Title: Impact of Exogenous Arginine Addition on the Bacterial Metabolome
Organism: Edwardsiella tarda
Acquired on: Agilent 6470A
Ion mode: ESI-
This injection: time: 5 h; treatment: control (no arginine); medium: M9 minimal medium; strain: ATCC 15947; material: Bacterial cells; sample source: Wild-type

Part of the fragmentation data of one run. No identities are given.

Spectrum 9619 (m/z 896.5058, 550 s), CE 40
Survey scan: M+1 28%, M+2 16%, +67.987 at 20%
78.9578 <0.086> 214.0480 <0.023> 253.2169 <0.617> 254.2202 <0.021> 255.2326 <1.000> 256.2356 <0.025> 421.2356 <0.245> 452.2778 <0.467> 896.5034 <0.080>

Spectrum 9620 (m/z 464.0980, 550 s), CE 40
78.9578 <0.057> 140.0108 <0.020> 196.0373 <0.030> 267.2330 <1.000>

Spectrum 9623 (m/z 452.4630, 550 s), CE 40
78.9578 <0.032> 214.0477 <0.022> 255.2330 <1.000> 256.2359 <0.053>

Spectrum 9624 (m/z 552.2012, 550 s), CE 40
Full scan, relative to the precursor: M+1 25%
78.9577 <1.000> 99.9245 <0.170> 115.9198 <0.115> 141.9589 <0.145> 152.9947 <0.778> 178.8830 <0.156> 179.8912 <0.302> 196.8942 <0.259> 255.2330 <0.339> 552.2039 <0.820>

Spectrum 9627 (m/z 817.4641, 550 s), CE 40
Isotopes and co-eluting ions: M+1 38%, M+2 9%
78.9578 <0.098> 110.9843 <0.082> 167.0104 <0.064> 185.0205 <0.038> 218.8133 <0.049> 218.8339 <0.034> 227.2010 <0.652> 253.2169 <1.000> 395.2197 <0.373> 421.2353 <0.443>

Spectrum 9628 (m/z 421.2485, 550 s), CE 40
78.9578 <0.025> 110.9839 <0.023> 185.0212 <0.027> 253.2172 <1.000> 254.2204 <0.028>

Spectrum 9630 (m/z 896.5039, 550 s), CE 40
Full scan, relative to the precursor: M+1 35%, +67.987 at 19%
78.9577 <0.076> 214.0483 <0.029> 253.2169 <0.624> 254.2212 <0.033> 255.2325 <1.000> 256.2362 <0.031> 421.2357 <0.223> 452.2774 <0.469> 896.5065 <0.092>

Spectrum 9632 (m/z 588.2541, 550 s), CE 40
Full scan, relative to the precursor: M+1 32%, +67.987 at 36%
78.9579 <0.143> 112.9843 <0.223> 152.9951 <0.087> 217.7729 <0.151> 218.8004 <0.070> 248.9599 <0.077> 255.2325 <1.000> 267.2331 <0.086> 452.2778 <0.494> 520.2637 <0.170>

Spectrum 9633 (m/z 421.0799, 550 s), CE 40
78.9577 <0.021> 110.9839 <0.024> 185.0209 <0.032> 253.2173 <1.000> 254.2202 <0.036>

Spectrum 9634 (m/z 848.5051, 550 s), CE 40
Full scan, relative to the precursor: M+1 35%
78.9578 <0.050> 140.0105 <0.028> 227.2014 <0.342> 255.2325 <1.000> 332.2382 <0.032> 350.6766 <0.032> 395.2198 <0.205> 452.2780 <0.552> 468.6867 <0.036> 695.1025 <0.036>

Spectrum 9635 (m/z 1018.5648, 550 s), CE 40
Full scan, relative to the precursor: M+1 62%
78.9579 <0.285> 140.0108 <0.071> 152.9943 <0.203> 196.0370 <0.116> 224.8262 <0.050> 267.2328 <1.000> 464.2802 <0.186> 596.3197 <0.871> 596.4232 <0.055> 597.3322 <0.056>

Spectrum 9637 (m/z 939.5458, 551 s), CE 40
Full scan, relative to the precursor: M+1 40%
78.9578 <0.184> 140.0108 <0.074> 196.0374 <0.071> 217.9383 <0.207> 255.2324 <1.000> 267.2328 <0.855> 268.2370 <0.041> 452.2782 <0.437> 464.2773 <0.525> 939.5483 <0.118>

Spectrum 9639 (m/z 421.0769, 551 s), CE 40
78.9578 <0.029> 110.9839 <0.020> 185.0212 <0.030> 217.7514 <0.026> 253.2172 <1.000>

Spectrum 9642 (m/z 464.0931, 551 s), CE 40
78.9578 <0.087> 140.0108 <0.034> 196.0372 <0.057> 267.2331 <1.000> 268.2363 <0.024>

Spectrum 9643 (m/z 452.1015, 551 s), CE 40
78.9578 <0.031> 255.2329 <1.000>

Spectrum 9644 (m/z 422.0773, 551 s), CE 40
78.9578 <0.027> 110.9839 <0.020> 185.0212 <0.040> 253.2175 <1.000> 254.2205 <0.488>

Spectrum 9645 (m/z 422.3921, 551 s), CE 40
78.9577 <0.031> 110.9840 <0.030> 185.0213 <0.028> 253.2171 <0.271> 254.2207 <1.000> 255.2233 <0.036>

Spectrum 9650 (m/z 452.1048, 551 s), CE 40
78.9577 <0.033> 214.0477 <0.022> 255.2329 <1.000> 256.2361 <0.026>

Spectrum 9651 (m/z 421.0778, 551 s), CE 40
78.9578 <0.073> 110.9839 <0.048> 185.0211 <0.044> 217.8659 <0.028> 253.2171 <0.817> 254.2205 <1.000>

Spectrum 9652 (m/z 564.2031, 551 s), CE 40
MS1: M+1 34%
78.9578 <0.771> 99.9246 <0.099> 115.9194 <0.108> 152.9947 <0.604> 178.8833 <0.112> 179.8911 <0.134> 196.8943 <0.193> 217.9203 <0.110> 267.2327 <1.000> 564.2043 <0.504>

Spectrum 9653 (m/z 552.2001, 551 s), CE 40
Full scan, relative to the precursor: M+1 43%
78.9578 <1.000> 99.9244 <0.134> 115.9195 <0.113> 152.9947 <0.779> 178.8835 <0.178> 179.8912 <0.209> 196.8939 <0.315> 255.2330 <0.322> 268.2362 <0.169> 552.2034 <0.890>

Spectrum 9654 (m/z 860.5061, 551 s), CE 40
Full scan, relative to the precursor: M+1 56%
78.9578 <0.258> 152.9951 <0.171> 196.0361 <0.074> 227.2010 <0.403> 255.2323 <0.127> 267.2325 <1.000> 395.2197 <0.183> 407.2221 <0.139> 452.2779 <0.075> 464.2781 <0.722>

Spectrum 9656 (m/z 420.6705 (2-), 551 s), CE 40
78.9579 <0.022> 110.9840 <0.024> 185.0215 <0.023> 217.8140 <0.027> 253.2172 <1.000> 253.2392 <0.023>

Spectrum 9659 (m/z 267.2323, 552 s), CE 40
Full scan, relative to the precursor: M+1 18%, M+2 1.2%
266.9872 <0.006> 267.1461 <0.009> 267.2330 <1.000> 267.3015 <0.012>

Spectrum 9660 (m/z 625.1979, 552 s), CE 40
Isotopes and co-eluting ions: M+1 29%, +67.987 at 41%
78.9578 <0.283> 112.9841 <0.081> 152.9948 <0.225> 196.0367 <0.134> 253.2174 <0.499> 267.2328 <1.000> 267.2651 <0.051> 421.2342 <0.254> 464.2772 <0.374> 489.2228 <0.129>

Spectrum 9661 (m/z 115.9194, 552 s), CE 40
99.9245 <0.312> 100.9247 <0.014> 115.9196 <1.000>

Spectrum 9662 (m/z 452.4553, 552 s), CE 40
78.9577 <0.034> 214.0475 <0.021> 255.2330 <1.000> 256.2364 <0.053>

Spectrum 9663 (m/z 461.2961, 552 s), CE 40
78.9577 <0.384> 96.9684 <0.253> 168.8937 <0.124> 194.0818 <0.548> 211.1474 <0.123> 218.0809 <1.000> 218.1080 <0.481> 334.3607 <0.161> 364.2396 <0.134> 444.8106 <0.145>

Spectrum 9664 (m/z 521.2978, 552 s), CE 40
78.9578 <1.000> 112.9843 <0.384> 178.8833 <0.566> 179.8913 <0.294> 193.9069 <0.553> 196.8941 <0.832> 255.2327 <0.303> 256.2360 <0.655> 267.2328 <0.831> 453.2809 <0.413>

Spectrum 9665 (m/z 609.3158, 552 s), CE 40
78.9578 <0.627> 96.9689 <0.058> 152.9947 <1.000> 218.7870 <0.058> 218.8067 <0.110> 218.8270 <0.091> 267.2322 <0.160> 268.2374 <0.084> 421.2345 <0.312> 609.3221 <0.263>

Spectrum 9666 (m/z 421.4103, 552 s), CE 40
78.9578 <0.031> 110.9840 <0.025> 185.0214 <0.028> 253.2174 <1.000> 254.2204 <0.075>

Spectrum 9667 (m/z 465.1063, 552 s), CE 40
78.9578 <0.313> 140.0107 <0.074> 152.9948 <0.025> 196.0373 <0.111> 197.0408 <0.025> 214.0480 <0.027> 267.2330 <0.741> 268.2365 <1.000>

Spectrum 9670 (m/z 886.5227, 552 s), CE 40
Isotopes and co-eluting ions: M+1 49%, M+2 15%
78.9577 <0.133> 140.0103 <0.039> 196.0371 <0.075> 253.2169 <0.559> 267.2327 <1.000> 268.2357 <0.034> 421.2354 <0.254> 464.2776 <0.823> 465.2805 <0.037>

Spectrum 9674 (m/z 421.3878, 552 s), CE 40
78.9577 <0.028> 110.9839 <0.025> 185.0211 <0.026> 253.2173 <1.000> 254.2202 <0.061>

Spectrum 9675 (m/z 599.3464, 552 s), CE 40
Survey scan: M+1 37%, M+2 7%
78.9578 <0.135> 152.9948 <0.213> 267.2328 <1.000> 268.2358 <0.045> 464.2783 <0.042> 599.3460 <0.375>

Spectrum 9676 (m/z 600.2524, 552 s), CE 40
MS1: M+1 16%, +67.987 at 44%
78.9578 <0.187> 112.9849 <0.024> 140.0110 <0.034> 152.9948 <0.168> 196.0368 <0.090> 221.2728 <0.047> 267.2328 <1.000> 268.2362 <0.405> 464.2780 <0.370> 532.2659 <0.096>

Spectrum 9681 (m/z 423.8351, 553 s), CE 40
78.9577 <0.070> 110.9839 <0.040> 185.0208 <0.024> 187.0260 <0.022> 218.7894 <0.033> 227.2011 <0.141> 253.2169 <0.625> 254.2203 <0.529> 255.2233 <1.000> 256.2263 <0.065>

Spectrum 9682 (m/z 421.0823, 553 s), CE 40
78.9577 <0.030> 110.9839 <0.021> 185.0209 <0.028> 253.2172 <1.000>

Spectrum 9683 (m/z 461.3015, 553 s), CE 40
78.9576 <0.597> 89.1071 <0.243> 96.9683 <0.425> 171.9229 <0.253> 194.0815 <0.899> 218.7919 <0.853> 218.8137 <1.000> 218.8335 <0.312> 295.6893 <0.262> 338.1207 <0.283>

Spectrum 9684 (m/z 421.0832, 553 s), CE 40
78.9577 <0.038> 110.9839 <0.043> 167.0107 <0.021> 185.0212 <0.043> 217.9072 <0.024> 253.2173 <1.000> 254.2205 <0.679>

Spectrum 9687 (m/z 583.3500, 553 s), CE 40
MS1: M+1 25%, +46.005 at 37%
78.9577 <0.179> 96.9685 <0.028> 146.9602 <0.042> 152.9945 <0.307> 174.9552 <0.098> 242.9435 <0.035> 255.2329 <0.105> 267.2327 <1.000> 268.2379 <0.030> 452.2785 <0.030>

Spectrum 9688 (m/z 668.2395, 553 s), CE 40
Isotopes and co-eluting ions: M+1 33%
78.9580 <0.142> 112.9843 <0.111> 140.0098 <0.055> 152.9945 <0.078> 196.0372 <0.129> 217.9179 <0.160> 217.9450 <0.191> 267.2326 <1.000> 464.2776 <0.583> 532.2635 <0.201>

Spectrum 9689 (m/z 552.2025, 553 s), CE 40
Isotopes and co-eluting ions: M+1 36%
78.9577 <1.000> 152.9946 <0.970> 179.8908 <0.288> 196.8940 <0.201> 217.9254 <0.406> 227.2008 <0.190> 255.2323 <0.511> 267.2325 <0.246> 268.2378 <0.224> 552.2051 <0.497>

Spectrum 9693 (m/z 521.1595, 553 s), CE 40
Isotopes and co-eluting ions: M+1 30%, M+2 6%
78.9578 <0.483> 99.9245 <0.132> 112.9843 <0.144> 178.8833 <0.313> 179.8912 <0.192> 180.8992 <0.118> 193.9070 <0.312> 196.8941 <0.480> 267.2327 <0.229> 521.1609 <1.000>

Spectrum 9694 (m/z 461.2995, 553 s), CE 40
78.9578 <0.905> 96.9682 <0.822> 140.0107 <0.263> 194.0815 <1.000> 217.7503 <0.615> 267.2327 <0.735>

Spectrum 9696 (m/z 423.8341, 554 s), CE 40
78.9578 <0.078> 110.9840 <0.039> 185.0212 <0.024> 218.8499 <0.022> 227.2011 <0.141> 253.2170 <0.547> 254.2204 <0.534> 255.2233 <1.000> 256.2262 <0.064>

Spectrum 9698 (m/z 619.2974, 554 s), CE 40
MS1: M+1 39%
78.9577 <0.469> 96.9684 <0.065> 115.9194 <0.025> 130.9429 <0.021> 152.9947 <1.000> 171.0054 <0.038> 267.2325 <0.064> 421.2349 <0.343> 422.2414 <0.022> 619.2917 <0.056>

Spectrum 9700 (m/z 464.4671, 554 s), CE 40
78.9578 <0.124> 140.0106 <0.044> 196.0372 <0.082> 267.2331 <1.000> 268.2362 <0.051>

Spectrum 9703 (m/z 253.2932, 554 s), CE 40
253.1326 <0.007> 253.2175 <1.000> 253.2678 <0.005> 253.2818 <0.013>

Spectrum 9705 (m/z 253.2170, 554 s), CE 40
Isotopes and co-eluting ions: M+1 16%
253.1555 <0.009> 253.1674 <0.006> 253.2172 <1.000> 253.2664 <0.007> 253.2820 <0.008> 253.2952 <0.008>

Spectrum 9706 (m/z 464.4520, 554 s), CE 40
78.9578 <0.150> 140.0106 <0.049> 196.0371 <0.090> 267.2329 <1.000> 268.2361 <0.025>

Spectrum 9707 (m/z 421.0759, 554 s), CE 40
78.9577 <0.032> 110.9840 <0.026> 185.0210 <0.024> 253.2172 <1.000>

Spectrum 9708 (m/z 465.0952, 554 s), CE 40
78.9578 <0.524> 121.9999 <0.022> 140.0106 <0.127> 152.9948 <0.035> 196.0372 <0.145> 197.0405 <0.022> 214.0481 <0.027> 267.2329 <1.000> 268.2364 <0.924>

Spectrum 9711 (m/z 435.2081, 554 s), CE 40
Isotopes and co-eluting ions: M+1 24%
78.9577 <0.034> 110.9835 <0.023> 167.0100 <0.016> 167.0866 <0.151> 205.1587 <0.075> 218.2784 <0.057> 229.0410 <0.014> 267.2325 <0.330> 419.1779 <0.104> 435.2084 <1.000>

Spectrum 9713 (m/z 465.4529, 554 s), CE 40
78.9578 <0.173> 140.0106 <0.053> 196.0372 <0.091> 197.0410 <0.029> 267.2328 <0.343> 268.2365 <1.000> 269.2396 <0.034>

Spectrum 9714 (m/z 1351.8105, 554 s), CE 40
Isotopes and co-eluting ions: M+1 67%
140.0107 <0.030> 196.0366 <0.061> 253.2174 <0.173> 267.2326 <1.000> 268.2362 <0.046> 278.9076 <0.027> 421.2353 <0.119> 464.2774 <0.931> 465.2809 <0.058> 1306.0658 <0.027>

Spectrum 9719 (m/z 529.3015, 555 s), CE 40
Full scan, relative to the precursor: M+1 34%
78.9578 <0.279> 96.9683 <0.021> 152.9948 <0.208> 218.0784 <0.111> 218.1046 <0.022> 261.0634 <0.057> 267.2327 <1.000> 268.2365 <0.031> 529.3040 <0.540>

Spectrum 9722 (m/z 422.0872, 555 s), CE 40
78.9578 <0.114> 110.9839 <0.069> 167.0103 <0.050> 185.0212 <0.043> 253.2173 <1.000> 254.2206 <0.860>

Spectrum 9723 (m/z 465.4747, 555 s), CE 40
78.9578 <0.182> 140.0106 <0.058> 196.0373 <0.086> 197.0409 <0.025> 267.2328 <0.340> 268.2364 <1.000> 269.2392 <0.021>

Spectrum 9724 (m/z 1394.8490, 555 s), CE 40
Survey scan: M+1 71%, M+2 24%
140.0104 <0.034> 196.0371 <0.069> 267.2328 <0.871> 268.2358 <0.030> 464.2776 <1.000> 465.2799 <0.045>

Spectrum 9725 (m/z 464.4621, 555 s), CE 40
78.9578 <0.131> 140.0107 <0.041> 196.0373 <0.089> 267.2332 <1.000> 268.2363 <0.027>

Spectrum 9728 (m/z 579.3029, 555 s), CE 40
78.9577 <0.708> 152.9947 <1.000> 217.7834 <0.162> 217.8191 <0.135> 253.2169 <0.113> 254.2204 <0.115> 267.2326 <0.714> 268.2340 <0.134> 421.2350 <0.211> 517.3052 <0.123>

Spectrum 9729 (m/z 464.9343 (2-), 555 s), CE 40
78.9577 <0.119> 140.0105 <0.043> 196.0371 <0.097> 214.0482 <0.021> 267.2331 <1.000> 268.2360 <0.132>

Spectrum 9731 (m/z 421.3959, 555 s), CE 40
78.9577 <0.047> 110.9839 <0.043> 167.0102 <0.035> 185.0210 <0.026> 253.2173 <1.000> 254.2205 <0.053>

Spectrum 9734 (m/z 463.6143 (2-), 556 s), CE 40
78.9578 <0.141> 140.0107 <0.053> 196.0372 <0.090> 218.4610 <0.021> 267.2328 <1.000>

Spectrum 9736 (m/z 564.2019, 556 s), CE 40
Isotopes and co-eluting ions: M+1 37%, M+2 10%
78.9578 <1.000> 99.9245 <0.136> 141.9590 <0.144> 152.9947 <0.721> 178.8832 <0.244> 179.8914 <0.208> 196.8940 <0.274> 267.2327 <0.331> 528.1818 <0.131> 564.2034 <0.829>

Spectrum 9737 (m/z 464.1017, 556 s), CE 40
78.9578 <0.116> 140.0106 <0.042> 196.0372 <0.084> 267.2332 <1.000>

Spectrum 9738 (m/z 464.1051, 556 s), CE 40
78.9578 <0.117> 140.0107 <0.041> 196.0372 <0.090> 267.2330 <1.000>

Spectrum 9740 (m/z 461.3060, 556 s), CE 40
62.9773 <0.108> 78.9579 <0.255> 96.9686 <0.223> 217.9929 <1.000> 218.0194 <0.221> 229.1953 <0.132> 267.2320 <0.199> 311.1848 <0.111> 352.9852 <0.111> 366.1445 <0.131>

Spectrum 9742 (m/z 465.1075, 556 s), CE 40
78.9578 <0.155> 140.0106 <0.055> 196.0372 <0.101> 267.2336 <1.000> 268.2362 <0.222>

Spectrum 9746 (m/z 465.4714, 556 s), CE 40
78.9578 <0.187> 140.0105 <0.053> 196.0371 <0.084> 197.0407 <0.026> 267.2328 <0.319> 268.2364 <1.000>

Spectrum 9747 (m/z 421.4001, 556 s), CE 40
78.9578 <0.070> 110.9839 <0.053> 167.0104 <0.065> 185.0210 <0.025> 253.2173 <1.000> 254.2204 <0.060>

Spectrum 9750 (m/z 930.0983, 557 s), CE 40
78.9578 <0.138> 140.0106 <0.048> 196.0371 <0.094> 214.0475 <0.025> 267.2328 <1.000> 268.2359 <0.084> 464.2776 <0.873> 465.2807 <0.089>

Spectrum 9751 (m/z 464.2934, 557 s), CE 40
78.9578 <0.131> 140.0105 <0.045> 196.0371 <0.085> 267.2331 <1.000> 268.2359 <0.021>

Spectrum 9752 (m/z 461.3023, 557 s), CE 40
78.9579 <1.000> 96.9681 <0.737> 163.2044 <0.373> 194.0796 <0.416> 211.0483 <0.371> 267.2343 <0.960>

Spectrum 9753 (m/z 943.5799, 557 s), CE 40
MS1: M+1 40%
78.9577 <0.165> 140.0106 <0.025> 196.0376 <0.048> 210.0528 <0.034> 267.2326 <1.000> 268.2358 <0.033> 464.2775 <0.557> 465.2817 <0.042> 478.2935 <0.362>

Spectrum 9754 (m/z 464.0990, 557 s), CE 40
78.9578 <0.122> 140.0106 <0.045> 196.0372 <0.084> 267.2332 <1.000>

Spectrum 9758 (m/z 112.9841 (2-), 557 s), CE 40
68.9945 <1.000> 71.0573 <0.044> 81.9519 <0.131> 85.0283 <0.072> 95.9509 <0.178> 97.9300 <0.306> 171.1051 <0.053> 223.9549 <0.047> 224.8114 <0.055>

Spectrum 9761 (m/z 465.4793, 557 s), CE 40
78.9578 <0.180> 140.0106 <0.051> 196.0371 <0.089> 197.0405 <0.024> 214.0479 <0.020> 267.2328 <0.347> 268.2364 <1.000>

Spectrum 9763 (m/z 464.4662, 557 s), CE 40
78.9578 <0.135> 140.0106 <0.044> 196.0373 <0.091> 214.0478 <0.021> 267.2331 <1.000> 268.2359 <0.028>

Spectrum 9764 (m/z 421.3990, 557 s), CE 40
78.9578 <0.098> 110.9840 <0.076> 167.0104 <0.091> 185.0211 <0.025> 253.2174 <1.000> 254.2204 <0.053>

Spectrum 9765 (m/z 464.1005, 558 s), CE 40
78.9578 <0.135> 140.0107 <0.041> 196.0372 <0.087> 214.0476 <0.021> 267.2330 <1.000>

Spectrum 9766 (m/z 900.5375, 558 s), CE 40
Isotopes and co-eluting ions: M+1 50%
78.9578 <0.238> 110.9837 <0.044> 167.0106 <0.067> 210.0527 <0.089> 224.8128 <0.041> 253.2170 <0.608> 267.2326 <1.000> 421.2348 <0.395> 478.2927 <0.755> 479.2956 <0.041>

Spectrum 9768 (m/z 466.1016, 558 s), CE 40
78.9578 <0.147> 140.0106 <0.049> 196.0372 <0.095> 197.0407 <0.033> 214.0480 <0.022> 267.2329 <0.448> 268.2366 <1.000> 269.2391 <0.293>

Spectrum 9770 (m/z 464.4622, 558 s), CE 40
78.9578 <0.159> 140.0105 <0.050> 196.0372 <0.083> 267.2331 <1.000> 268.2362 <0.021>

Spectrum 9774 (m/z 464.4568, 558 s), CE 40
78.9578 <0.143> 140.0106 <0.047> 196.0372 <0.090> 267.2331 <1.000> 268.2358 <0.023>

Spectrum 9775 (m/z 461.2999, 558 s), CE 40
56.9484 <0.093> 78.9579 <0.365> 96.9684 <0.427> 101.9383 <0.085> 125.9082 <0.076> 140.0108 <0.159> 218.0949 <1.000> 265.8917 <0.085> 267.2329 <0.303>

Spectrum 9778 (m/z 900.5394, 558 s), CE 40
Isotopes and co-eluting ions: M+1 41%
78.9578 <0.222> 110.9837 <0.054> 167.0097 <0.051> 210.0524 <0.065> 253.2168 <0.611> 267.2326 <1.000> 267.2656 <0.039> 421.2357 <0.524> 464.2773 <0.039> 478.2933 <0.854>

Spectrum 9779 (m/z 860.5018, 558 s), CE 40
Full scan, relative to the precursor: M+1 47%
78.9579 <0.212> 140.0103 <0.043> 196.0376 <0.089> 224.8076 <0.038> 227.2007 <0.447> 267.2327 <0.992> 267.2652 <0.051> 395.2182 <0.258> 464.2780 <1.000> 465.2845 <0.040>

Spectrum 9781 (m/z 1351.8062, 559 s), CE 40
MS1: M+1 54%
140.0107 <0.032> 196.0373 <0.075> 218.7969 <0.039> 218.8175 <0.042> 253.2169 <0.147> 267.2325 <0.931> 268.2369 <0.044> 421.2353 <0.158> 464.1996 <0.029> 464.2770 <1.000>

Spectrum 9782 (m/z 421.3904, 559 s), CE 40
78.9578 <0.085> 110.9840 <0.068> 167.0104 <0.085> 185.0209 <0.024> 253.2173 <1.000> 254.2203 <0.072>

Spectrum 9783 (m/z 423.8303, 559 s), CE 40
78.9578 <0.174> 80.9621 <0.044> 110.9839 <0.102> 167.0105 <0.094> 169.0148 <0.055> 227.2005 <0.044> 253.2170 <0.572> 254.2205 <0.515> 255.2233 <1.000> 256.2254 <0.062>

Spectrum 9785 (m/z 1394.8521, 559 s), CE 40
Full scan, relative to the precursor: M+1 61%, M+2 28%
140.0104 <0.039> 196.0371 <0.079> 267.2328 <0.971> 268.2360 <0.037> 464.2775 <1.000> 465.2812 <0.047>

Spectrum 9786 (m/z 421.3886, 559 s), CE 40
78.9578 <0.089> 110.9840 <0.075> 167.0104 <0.097> 185.0211 <0.024> 253.2173 <1.000> 254.2204 <0.058>

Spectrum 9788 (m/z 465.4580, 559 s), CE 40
78.9578 <0.200> 140.0106 <0.055> 196.0372 <0.080> 197.0412 <0.027> 267.2328 <0.353> 268.2364 <1.000>

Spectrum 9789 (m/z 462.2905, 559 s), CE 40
78.9578 <0.809> 96.9683 <1.000> 122.0002 <0.133> 140.0105 <0.230> 224.8187 <0.055> 265.2178 <0.081> 267.2327 <0.537> 295.2632 <0.151> 331.8748 <0.034> 390.2402 <0.063>

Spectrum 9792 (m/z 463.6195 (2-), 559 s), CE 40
78.9578 <0.066> 140.0105 <0.038> 196.0370 <0.089> 218.0909 <0.028> 267.2328 <1.000>

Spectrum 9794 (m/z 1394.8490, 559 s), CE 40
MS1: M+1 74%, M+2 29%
140.0106 <0.039> 196.0372 <0.075> 267.2326 <0.979> 268.2353 <0.038> 464.2773 <1.000> 465.2800 <0.047>

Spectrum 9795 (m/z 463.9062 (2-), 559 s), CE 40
78.9577 <0.128> 140.0106 <0.055> 196.0371 <0.091> 218.4541 <0.026> 267.2328 <1.000>

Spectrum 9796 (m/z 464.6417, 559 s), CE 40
78.9578 <0.133> 140.0106 <0.046> 196.0372 <0.094> 267.2329 <1.000> 268.2361 <0.123>
